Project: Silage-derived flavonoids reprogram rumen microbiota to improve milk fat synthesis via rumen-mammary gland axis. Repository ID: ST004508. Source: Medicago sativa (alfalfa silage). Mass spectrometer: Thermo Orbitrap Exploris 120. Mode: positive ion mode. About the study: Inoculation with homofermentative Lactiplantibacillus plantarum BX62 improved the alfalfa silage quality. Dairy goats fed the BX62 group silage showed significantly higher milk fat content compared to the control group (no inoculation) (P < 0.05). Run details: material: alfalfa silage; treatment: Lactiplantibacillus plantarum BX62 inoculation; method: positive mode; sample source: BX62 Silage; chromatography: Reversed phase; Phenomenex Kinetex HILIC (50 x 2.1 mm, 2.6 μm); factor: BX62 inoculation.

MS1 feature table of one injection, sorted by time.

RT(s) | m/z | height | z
256 | 402.3212 | 2.2e6 | -
256 | 469.3314 | 1.6e6 | -
256 | 243.2106 | 1.3e6 | -
256 | 349.2352 | 7.6e6 | 1
256 | 309.2421 | 5.0e6 | 1
256 | 423.3621 | 4.9e6 | -
256 | 617.4032 | 4.7e6 | 1
256 | 599.3924 | 3.5e6 | 1
256 | 781.4732 | 3.3e6 | 1
256 | 327.2528 | 3.2e6 | -
256 | 225.1847 | 2.1e6 | -
256 | 179.1428 | 2.0e6 | -
256 | 605.4410 | 2.0e6 | 1
256 | 243.1952 | 2.0e6 | -
256 | 685.3557 | 1.8e6 | 1
256 | 223.1690 | 1.6e6 | -
256 | 265.1779 | 1.4e6 | -
257 | 303.2317 | 6.7e6 | -
257 | 253.2160 | 2.9e6 | 1
257 | 235.2054 | 2.5e6 | -
257 | 416.3006 | 1.8e6 | 1
257 | 523.2890 | 1.5e6 | -
257 | 217.1948 | 1.4e6 | -
257 | 663.3733 | 1.3e6 | 1
257 | 645.3633 | 1.3e6 | -
257 | 281.2109 | 7.3e6 | 1
257 | 267.1564 | 2.4e6 | -
257 | 357.2635 | 2.2e6 | -
257 | 245.1745 | 1.8e6 | -
257 | 360.3106 | 1.4e6 | -
258 | 281.2472 | 5.9e6 | 1
258 | 301.2159 | 2.6e6 | 1
258 | 407.3266 | 2.1e6 | 1
258 | 263.2367 | 5.8e6 | 1
258 | 344.3156 | 3.9e6 | 1
258 | 293.2835 | 1.9e6 | -
258 | 405.2612 | 1.7e6 | -
258 | 538.4101 | 1.6e6 | -
258 | 304.2352 | 1.5e6 | -
258 | 245.2261 | 1.3e6 | -
258 | 312.2516 | 1.3e6 | -
258 | 338.2684 | 8.9e6 | 1
258 | 351.1931 | 8.4e6 | 1
258 | 295.1903 | 7.0e6 | 1
258 | 345.2397 | 6.8e6 | 1
258 | 360.2507 | 4.8e6 | 1
258 | 647.4510 | 2.7e6 | 1
258 | 287.2366 | 2.6e6 | 1
258 | 312.3258 | 2.1e6 | -
258 | 333.1459 | 1.7e6 | -
258 | 369.2620 | 1.4e6 | -
259 | 359.2192 | 8.7e6 | 1
259 | 263.2004 | 6.6e6 | 1
259 | 311.2579 | 5.8e6 | 1
259 | 797.4680 | 5.5e6 | 1
259 | 347.1616 | 4.5e6 | 1
259 | 326.2322 | 4.4e6 | 1
259 | 293.2472 | 4.1e6 | 1
259 | 643.4180 | 3.4e6 | 1
259 | 357.2034 | 3.0e6 | 1
259 | 104.8373 | 2.1e6 | -
259 | 306.2509 | 1.7e6 | -
259 | 438.3315 | 1.6e6 | -
259 | 639.3870 | 1.5e6 | -
259 | 337.2724 | 1.4e6 | -
259 | 402.2851 | 1.2e6 | -
259 | 85.0758 | 8.3e6 | -
259 | 359.2790 | 4.8e6 | -
259 | 352.2472 | 2.6e6 | 1
259 | 422.2893 | 1.7e6 | 1
259 | 474.3070 | 2.0e6 | 1
259 | 493.2803 | 1.9e6 | 1
259 | 404.2785 | 1.8e6 | -
259 | 291.1566 | 1.4e6 | -
259 | 515.2627 | 1.3e6 | -
260 | 362.2667 | 3.1e6 | 1
260 | 382.2948 | 2.5e6 | 1
260 | 500.3228 | 1.3e6 | -
260 | 195.1378 | 5.2e6 | 1
260 | 435.2736 | 3.6e6 | 1
260 | 213.1484 | 3.2e6 | -
260 | 457.2562 | 2.6e6 | 1
260 | 361.2950 | 1.8e6 | -
260 | 440.3581 | 1.7e6 | -
260 | 417.2629 | 1.6e6 | -
260 | 445.3135 | 1.6e6 | -
260 | 424.3654 | 1.5e6 | -
260 | 177.1272 | 1.3e6 | -
260 | 342.3729 | 8.2e6 | 1
260 | 393.2611 | 4.3e6 | -
260 | 255.1953 | 2.5e6 | -
260 | 452.3011 | 2.4e6 | 1
260 | 641.2972 | 2.3e6 | 1
260 | 346.2585 | 2.3e6 | -
260 | 281.1723 | 2.1e6 | -
260 | 207.1378 | 2.1e6 | -
260 | 259.1903 | 2.0e6 | -
260 | 388.3053 | 1.5e6 | -
260 | 301.2372 | 1.3e6 | -
261 | 294.2424 | 3.3e6 | 1
